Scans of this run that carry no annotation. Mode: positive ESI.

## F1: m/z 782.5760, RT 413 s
184.071,1.00|185.066,0.17|212.164,0.17|230.231,0.15|231.982,0.16
349.178,0.17|441.214,0.19|453.044,0.18|469.205,0.19|481.044,0.23
509.363,0.20|671.079,0.16|717.370,0.19|782.576,0.38

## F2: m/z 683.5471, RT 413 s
98.968,0.25|118.102,0.26|146.072,0.22|153.124,0.22|171.131,0.25
175.079,0.24|181.149,0.22|313.180,0.23|353.266,1.00|354.267,0.25
399.215,0.57|400.222,0.37|402.215,0.32|509.327,0.23

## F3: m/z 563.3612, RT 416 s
110.968,0.25|131.108,0.25|186.112,0.25|231.088,0.24|247.856,0.25
270.274,0.74|287.141,0.27|293.169,1.00|294.168,0.26|295.187,0.22
321.212,0.24|371.169,0.22|560.808,0.25|561.077,0.22

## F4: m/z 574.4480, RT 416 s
158.961,0.15|191.126,0.12|193.108,0.16|236.880,0.13|251.087,0.16
270.071,0.13|293.168,1.00|294.174,0.26|294.213,0.13|304.256,0.12
345.129,0.13|372.177,0.12|377.999,0.13|379.157,0.13

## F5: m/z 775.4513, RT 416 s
101.055,0.43|180.996,0.47|205.140,0.38|304.853,0.37|313.179,0.54
317.210,0.39|362.795,0.40|399.214,1.00|399.253,0.46|421.249,0.47
574.707,0.38|607.887,0.39|632.380,0.40|634.097,0.40

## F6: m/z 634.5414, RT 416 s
197.001,0.28|220.943,0.28|294.172,0.29|302.242,0.54|304.258,0.68
344.261,0.30|353.262,1.00|354.264,0.41|382.835,0.33|438.256,0.37
497.373,0.30|572.159,0.31|581.226,0.72|591.391,0.30

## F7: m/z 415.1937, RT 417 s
59.082,0.49|119.078,1.00|150.103,0.57|195.115,0.49|217.110,0.67
231.112,0.58|284.282,0.55|293.129,0.57|295.191,0.62|313.203,0.97
321.202,0.47|331.212,0.58|393.215,0.70|406.266,0.59

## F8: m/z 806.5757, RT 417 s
124.993,0.17|184.069,1.00|253.140,0.17|257.118,0.16|353.263,0.18
429.297,0.19|449.227,0.17|479.264,0.16|481.357,0.20|519.247,0.16
619.582,0.16|634.934,0.23|691.459,0.17|762.487,0.19

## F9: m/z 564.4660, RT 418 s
158.960,0.14|215.255,0.12|221.114,0.16|222.119,0.15|270.276,0.37
272.276,0.16|273.143,0.16|282.267,0.14|284.216,0.16|321.198,0.24
354.091,0.14|414.253,0.14|427.173,0.14|564.460,1.00

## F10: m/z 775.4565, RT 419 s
146.975,0.14|159.003,0.16|184.068,0.11|226.940,0.13|313.173,0.21
362.879,0.14|398.758,0.12|399.216,1.00|399.268,0.15|400.220,0.17
401.210,0.12|418.878,0.12|583.762,0.13|627.053,0.14

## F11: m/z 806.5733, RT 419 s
97.057,0.26|156.986,0.28|172.101,0.27|184.068,1.00|185.074,0.29
218.087,0.30|226.952,0.50|265.107,0.29|377.872,0.25|399.213,0.40
484.584,0.30|558.084,0.26|672.171,0.30|724.795,0.29

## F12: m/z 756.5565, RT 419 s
97.106,0.20|122.088,0.18|135.940,0.18|176.889,0.17|184.068,1.00
185.077,0.26|186.074,0.21|299.234,0.20|395.223,0.20|399.220,0.47
400.216,0.21|468.989,0.19|572.520,0.20|756.554,0.18

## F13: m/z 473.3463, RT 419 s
116.042,0.75|133.086,0.72|192.978,0.68|194.113,0.66|253.039,0.76
281.138,0.76|288.113,0.90|327.015,0.79|331.252,0.75|333.073,0.90
342.886,0.96|437.307,0.71|451.220,1.00|471.259,0.74

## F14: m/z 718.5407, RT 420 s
71.902,0.26|95.076,0.23|211.084,0.24|217.142,0.27|279.270,0.28
313.178,0.39|357.814,0.27|363.156,0.30|399.214,0.32|401.222,0.27
429.170,0.24|577.514,1.00|578.511,0.42|579.534,0.25

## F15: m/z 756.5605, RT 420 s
97.018,0.21|173.097,0.29|184.069,1.00|194.990,0.21|237.070,0.20
328.690,0.21|355.931,0.20|377.261,0.18|381.252,0.22|384.319,0.21
399.216,0.46|400.215,0.49|413.270,0.23|756.558,0.32

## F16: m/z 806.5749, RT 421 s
184.069,1.00|185.079,0.19|220.164,0.19|312.367,0.17|343.196,0.17
362.921,0.20|462.190,0.18|465.150,0.17|527.884,0.19|601.327,0.19
615.800,0.17|618.370,0.18|758.423,0.17|793.003,0.20

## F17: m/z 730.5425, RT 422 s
149.134,0.24|159.003,0.71|181.861,0.26|184.068,1.00|313.180,0.24
399.219,0.36|400.212,0.68|401.201,0.28|464.312,0.30|467.370,0.22
589.521,0.31|590.534,0.56|601.102,0.25|668.492,0.22

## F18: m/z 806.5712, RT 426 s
72.946,0.27|104.100,0.28|125.838,0.23|146.975,0.23|165.023,0.24
184.069,1.00|185.072,0.42|260.178,0.25|353.260,0.24|399.209,0.42
413.699,0.29|642.416,0.23|745.458,0.26|806.568,0.38

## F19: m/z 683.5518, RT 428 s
292.268,0.17|351.257,0.15|352.285,0.15|353.263,1.00|354.262,0.23
355.271,0.28|361.883,0.15|363.186,0.17|394.883,0.17|399.215,0.21
400.267,0.17|401.225,0.17|491.313,0.17|568.216,0.16

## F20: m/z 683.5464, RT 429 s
46.905,0.24|115.109,0.19|177.122,0.18|288.912,0.16|343.188,0.16
350.182,0.25|351.243,0.17|353.262,1.00|354.268,0.30|402.246,0.16
418.915,0.17|429.107,0.18|431.233,0.22|544.114,0.16

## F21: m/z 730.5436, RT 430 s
135.111,0.36|184.069,1.00|194.999,0.55|219.208,0.31|243.935,0.25
325.272,0.26|353.268,0.26|399.247,0.45|443.293,0.27|476.768,0.30
543.474,0.26|589.521,0.73|589.656,0.35|590.523,0.79

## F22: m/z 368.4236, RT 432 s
104.098,0.26|180.953,0.23|197.091,0.28|202.159,0.27|222.965,0.29
243.168,0.32|256.295,0.29|256.838,0.26|305.246,0.26|320.254,0.25
325.335,0.29|330.146,0.24|332.743,0.22|368.422,1.00

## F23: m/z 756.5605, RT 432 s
84.018,0.16|104.100,0.15|133.084,0.18|146.985,0.17|158.967,0.17
166.967,0.19|184.068,1.00|186.079,0.17|321.192,0.21|353.268,0.17
421.252,0.19|454.209,0.17|572.488,0.19|622.956,0.19

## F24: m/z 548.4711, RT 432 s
121.840,0.22|219.172,0.45|220.935,0.26|270.279,0.41|271.274,0.34
288.299,0.25|297.211,0.26|299.190,0.30|307.189,0.24|328.301,0.23
350.894,0.24|388.814,0.23|419.298,0.27|548.466,1.00

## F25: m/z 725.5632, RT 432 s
164.000,0.26|184.067,0.48|199.085,0.27|275.113,0.24|299.265,0.38
367.247,0.29|368.269,0.35|397.292,0.26|413.264,0.29|441.307,0.26
473.148,0.30|552.505,1.00|666.477,0.36|667.490,0.45

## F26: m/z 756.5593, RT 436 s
109.042,0.17|164.005,0.24|184.069,1.00|185.071,0.50|194.998,0.21
250.177,0.18|353.288,0.18|399.269,0.19|402.187,0.17|410.230,0.19
417.260,0.17|429.896,0.19|565.505,0.20|756.550,0.18

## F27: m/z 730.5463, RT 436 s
184.068,1.00|195.004,0.35|284.323,0.21|346.854,0.20|364.207,0.22
376.323,0.35|399.203,0.19|399.252,0.31|401.174,0.21|460.813,0.20
537.499,0.20|543.498,0.19|589.516,0.57|590.522,0.28

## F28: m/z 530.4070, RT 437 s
103.065,0.17|137.124,0.13|181.041,0.14|197.068,0.16|214.920,0.17
216.176,0.15|228.227,1.00|229.233,0.13|272.248,0.17|355.871,0.13
386.373,0.16|397.230,0.14|430.176,0.16|530.406,0.39

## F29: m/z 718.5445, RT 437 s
184.070,0.84|212.790,0.38|226.949,0.32|235.147,0.41|334.971,0.30
379.289,0.32|385.172,0.33|386.135,0.34|386.176,0.45|442.058,0.35
506.730,0.31|577.516,1.00|578.521,0.61|692.910,0.31

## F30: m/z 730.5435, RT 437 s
183.925,0.31|184.069,1.00|185.071,0.46|212.981,0.32|324.892,0.27
375.181,0.26|401.239,0.30|413.268,0.31|540.270,0.26|589.517,0.52
590.526,0.49|697.163,0.28|726.548,0.33|727.436,0.28

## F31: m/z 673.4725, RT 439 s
103.069,0.16|157.103,0.18|187.147,0.17|275.182,0.19|341.108,0.16
341.263,0.17|343.189,1.00|343.240,0.16|344.193,0.22|349.170,0.18
353.268,0.16|369.170,0.22|467.241,0.18|669.388,0.16

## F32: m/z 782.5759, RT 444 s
184.068,1.00|185.068,0.20|257.718,0.12|302.207,0.11|310.919,0.11
335.217,0.11|388.246,0.11|422.255,0.11|429.226,0.11|429.304,0.13
506.451,0.11|728.966,0.13|779.509,0.11|780.563,0.16

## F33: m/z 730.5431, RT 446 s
101.853,0.36|184.069,1.00|185.068,0.59|385.181,0.36|398.440,0.32
399.207,0.34|400.241,0.47|403.288,0.38|572.786,0.36|575.928,0.32
588.549,0.32|589.519,0.83|590.516,0.73|727.485,0.33

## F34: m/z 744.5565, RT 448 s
177.106,0.21|184.068,0.76|195.002,0.32|196.008,0.20|265.957,0.23
342.116,0.23|353.252,0.22|385.388,0.24|392.316,0.21|413.261,1.00
415.236,0.20|416.243,0.23|552.509,0.23|740.519,0.25

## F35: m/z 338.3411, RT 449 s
77.066,0.28|97.094,0.30|100.105,0.30|121.096,0.34|126.097,0.26
151.094,0.45|177.156,0.27|194.918,0.32|195.084,0.32|206.896,0.28
209.131,0.29|212.845,0.43|224.126,1.00|233.110,0.34

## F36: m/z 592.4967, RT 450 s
177.067,0.23|201.122,0.17|243.864,0.16|298.307,0.33|309.148,0.18
320.233,0.16|321.204,0.21|339.773,0.18|346.162,0.18|347.203,0.21
398.859,0.17|469.770,0.20|590.399,0.31|592.499,1.00

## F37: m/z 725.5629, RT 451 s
164.005,0.38|184.072,0.80|205.106,0.41|265.182,0.38|324.939,0.36
340.250,0.37|354.271,0.64|379.305,0.48|396.268,0.36|446.294,0.38
551.497,1.00|552.506,0.58|563.479,0.39|666.478,0.42

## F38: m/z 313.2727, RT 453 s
127.031,0.70|127.046,0.51|136.040,0.65|157.061,0.53|170.092,0.65
182.971,0.53|191.935,0.55|207.022,0.60|225.068,0.62|255.104,0.67
256.260,1.00|284.286,0.46|296.194,0.58|297.139,0.53

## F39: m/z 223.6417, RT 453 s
98.970,0.33|100.985,0.10|112.985,0.28|128.948,0.18|130.995,1.00
134.040,0.32|149.007,0.88|163.143,0.08|188.205,0.31|190.997,0.28
193.086,0.22|207.022,0.19|207.051,0.23|210.128,0.07

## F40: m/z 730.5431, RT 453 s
95.094,0.18|173.068,0.22|184.069,0.56|194.999,0.23|386.926,0.17
428.923,0.17|461.262,0.17|522.959,0.18|537.485,0.22|589.515,1.00
590.528,0.25|591.525,0.26|727.579,0.17|728.503,0.18

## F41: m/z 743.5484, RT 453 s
119.077,0.16|133.081,0.17|184.067,0.43|194.998,0.41|299.255,0.18
300.264,0.27|331.224,0.16|336.696,0.19|353.257,0.28|382.302,0.16
413.263,1.00|415.212,0.36|501.905,0.19|551.504,0.32

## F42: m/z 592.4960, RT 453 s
101.091,0.26|131.104,0.30|135.077,0.25|242.139,0.28|270.120,0.25
298.297,0.26|299.303,0.24|317.164,0.25|321.195,0.45|336.219,0.24
353.268,0.24|513.367,0.26|531.355,0.29|592.494,1.00

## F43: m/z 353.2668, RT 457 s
62.078,0.32|133.090,0.32|137.126,0.32|147.112,0.28|164.987,0.32
179.174,0.35|221.094,0.28|237.149,0.26|294.172,0.25|313.191,0.32
314.214,0.48|315.868,0.30|331.211,1.00|348.189,0.27

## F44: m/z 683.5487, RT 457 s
194.834,0.08|298.219,0.07|350.751,0.08|353.262,1.00|354.270,0.47
355.267,0.11|355.300,0.08|374.179,0.07|413.201,0.08|427.269,0.07
442.271,0.09|444.277,0.09|478.176,0.08|540.454,0.08

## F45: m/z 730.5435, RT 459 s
121.096,0.16|162.995,0.15|184.068,1.00|194.999,0.15|229.033,0.14
267.162,0.16|280.268,0.17|294.285,0.18|307.178,0.17|377.315,0.16
413.259,0.19|589.517,0.47|590.519,0.31|590.532,0.18

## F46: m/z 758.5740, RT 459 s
119.116,0.06|158.964,0.07|175.948,0.06|182.783,0.07|184.069,1.00
194.997,0.12|301.209,0.08|353.267,0.10|397.215,0.09|430.283,0.06
431.096,0.07|477.311,0.07|605.109,0.07|756.560,0.06

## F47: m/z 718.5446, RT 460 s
184.068,0.65|185.073,0.23|239.235,0.28|337.112,0.18|339.912,0.16
365.221,0.17|381.294,0.19|385.234,0.28|399.248,0.27|447.332,0.16
575.515,0.17|577.519,1.00|578.525,0.40|579.525,0.19

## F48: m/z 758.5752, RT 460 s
49.012,0.08|124.996,0.09|154.155,0.07|156.986,0.08|184.069,1.00
185.072,0.15|310.216,0.08|344.195,0.08|427.284,0.23|570.348,0.08
596.225,0.08|599.363,0.08|756.545,0.08|758.571,0.12

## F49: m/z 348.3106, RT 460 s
95.077,0.53|95.090,0.28|112.020,0.30|123.108,0.30|125.129,0.27
130.996,0.54|165.159,0.29|192.843,0.39|199.104,0.30|295.189,0.47
296.196,0.42|313.204,0.54|331.215,1.00|332.216,0.29

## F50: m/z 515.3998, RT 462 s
231.140,0.07|240.151,0.06|313.201,0.04|313.272,0.04|331.213,0.03
350.256,1.00|350.756,0.64|350.798,0.04|351.256,0.14|352.249,0.05
352.758,0.05|359.259,0.05|369.247,0.03|370.774,0.03

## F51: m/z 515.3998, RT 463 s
317.175,0.19|350.133,0.15|350.253,1.00|350.427,0.19|350.758,0.49
351.253,0.40|353.276,0.15|359.261,0.18|370.762,0.17|371.767,0.18
390.711,0.19|457.143,0.19|513.240,0.17|513.407,0.17

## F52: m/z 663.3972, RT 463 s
304.253,0.32|336.224,0.20|342.219,0.17|343.037,0.15|343.189,1.00
350.264,0.17|381.299,0.59|382.293,0.33|384.196,0.14|385.234,0.22
473.351,0.14|496.140,0.15|608.397,0.21|663.392,0.15

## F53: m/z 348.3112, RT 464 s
47.939,0.42|95.041,0.44|95.077,0.46|106.072,0.43|109.094,0.47
112.018,0.45|123.110,0.42|130.996,0.71|149.002,0.70|167.017,0.53
194.121,0.55|297.094,0.55|328.200,0.53|331.216,1.00

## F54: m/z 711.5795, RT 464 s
123.112,0.21|159.132,0.20|304.258,0.29|349.173,0.20|353.264,1.00
364.776,0.21|379.285,0.30|380.281,0.28|381.213,0.19|381.291,0.98
406.150,0.20|427.279,0.22|431.067,0.19|565.527,0.20

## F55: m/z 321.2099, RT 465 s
114.083,0.75|119.897,0.74|130.995,0.96|135.016,0.77|159.187,0.56
165.120,0.96|176.115,1.00|199.000,0.68|281.185,0.95|301.942,0.68
308.039,0.82

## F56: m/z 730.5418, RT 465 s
107.960,0.14|134.998,0.14|184.069,1.00|194.994,0.29|322.312,0.14
371.170,0.15|538.495,0.16|545.266,0.15|579.333,0.16|587.570,0.18
589.514,0.73|590.521,0.52|668.505,0.18|728.581,0.14

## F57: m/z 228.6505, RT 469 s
109.094,0.17|130.996,1.00|139.008,0.17|149.010,0.25|153.033,0.24
170.081,0.20|185.106,0.25|187.017,0.20|197.158,0.36|198.072,0.18
202.139,0.15|203.931,0.20|219.090,0.20|227.117,0.18

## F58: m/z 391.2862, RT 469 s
115.956,0.25|149.019,1.00|162.942,0.22|166.063,0.20|212.973,0.23
227.063,0.17|240.134,0.24|240.159,0.30|266.197,0.15|293.126,0.17
300.054,0.25|313.191,0.23|334.120,0.28|389.250,0.23

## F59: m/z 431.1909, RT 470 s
120.082,0.55|157.999,0.51|158.964,0.36|167.069,0.35|184.067,1.00
192.989,0.47|225.037,0.38|233.013,0.41|242.194,0.38|252.128,0.38
258.223,0.44|311.292,0.56|397.242,0.45|429.202,0.45

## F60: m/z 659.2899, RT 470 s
226.948,0.17|239.216,0.15|267.123,0.17|312.317,0.16|361.035,0.15
363.288,0.17|365.194,0.19|379.284,0.26|381.296,0.19|521.393,0.19
524.009,0.16|598.339,0.19|639.306,0.17|659.285,1.00

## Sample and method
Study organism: Bacteria
Instrument: maXis
Study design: Bacterial isolates from cystic fibrosis sputum were grown on artificial sputum medium or ISP2 medium and profiled by LC-MS/MS. The design allows comparing the same kind of isolates across the two media.
Medium: artificial sputum medium
Health: cystic fibrosis
Material: bacterial culture
Method: maXis LC-MS/MS
Project: CF sputum bacterial isolates
Keywords: Cystic Fibrosis isolates
MassIVE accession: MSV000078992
